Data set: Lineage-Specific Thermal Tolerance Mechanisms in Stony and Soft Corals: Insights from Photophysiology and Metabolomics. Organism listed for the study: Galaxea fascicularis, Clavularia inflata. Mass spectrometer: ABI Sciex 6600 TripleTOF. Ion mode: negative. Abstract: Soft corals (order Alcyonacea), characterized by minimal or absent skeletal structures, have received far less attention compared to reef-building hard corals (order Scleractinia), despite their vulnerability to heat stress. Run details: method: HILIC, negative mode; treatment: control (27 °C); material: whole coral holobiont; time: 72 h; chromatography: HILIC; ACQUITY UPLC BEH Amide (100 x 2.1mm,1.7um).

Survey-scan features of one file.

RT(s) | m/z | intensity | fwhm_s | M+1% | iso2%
82 | 85.0292 | 3.7e3 | 11 | - | -
82 | 193.0863 | 2.7e3 | 12 | - | -
82 | 847.6163 | 2.5e3 | 6 | - | -
82 | 700.3590 | 2.3e3 | 5 | - | -
82 | 622.2716 | 2.2e3 | 6 | - | -
82 | 309.2048 | 1.7e4 | 15 | - | -
82 | 407.2535 | 4.3e3 | 17 | - | -
82 | 661.3359 | 2.5e3 | 12 | - | -
82 | 795.5495 | 2.2e3 | 6 | - | -
82 | 366.2344 | 2.0e3 | 4 | - | -
83 | 99.0086 | 1.3e4 | 38 | - | -
83 | 460.1798 | 7.4e3 | 11 | - | -
83 | 115.0396 | 3.8e3 | 53 | - | -
83 | 624.3442 | 3.6e3 | 5 | - | -
84 | 223.0967 | 1.8e4 | 8 | 15 | -
84 | 397.1852 | 1.4e4 | 12 | 25 | -
84 | 868.4827 | 3.3e3 | 8 | 68 | -
84 | 840.5693 | 2.8e3 | 5 | - | -
84 | 403.1625 | 2.1e3 | 3 | - | -
84 | 862.5790 | 1.5e4 | 5 | 49 | 21
84 | 161.0959 | 8.3e3 | 7 | - | -
84 | 96.9599 | 6.1e3 | 6 | - | -
84 | 205.0862 | 5.0e3 | 10 | - | -
84 | 384.2085 | 4.2e3 | 6 | - | -
84 | 345.2039 | 2.7e3 | 7 | - | -
84 | 179.1076 | 2.3e3 | 4 | - | -
85 | 363.2159 | 4.0e3 | 6 | - | -
85 | 876.5883 | 3.9e3 | 5 | - | -
85 | 905.5437 | 3.6e3 | 30 | - | -
85 | 311.1680 | 3.3e3 | 18 | - | -
85 | 906.6255 | 3.1e3 | 6 | - | -
85 | 342.0866 | 1.6e3 | 6 | - | -
86 | 187.0241 | 2.5e4 | 37 | 8 | -
86 | 796.5544 | 1.9e4 | 7 | 57 | 24
86 | 237.1123 | 1.9e4 | 12 | 14 | -
86 | 903.5468 | 1.2e4 | 24 | - | -
86 | 848.5615 | 1.0e4 | 5 | 67 | -
86 | 283.1539 | 8.6e3 | 6 | - | -
86 | 784.5119 | 8.1e3 | 7 | 56 | -
86 | 863.4798 | 6.3e3 | 20 | 52 | -
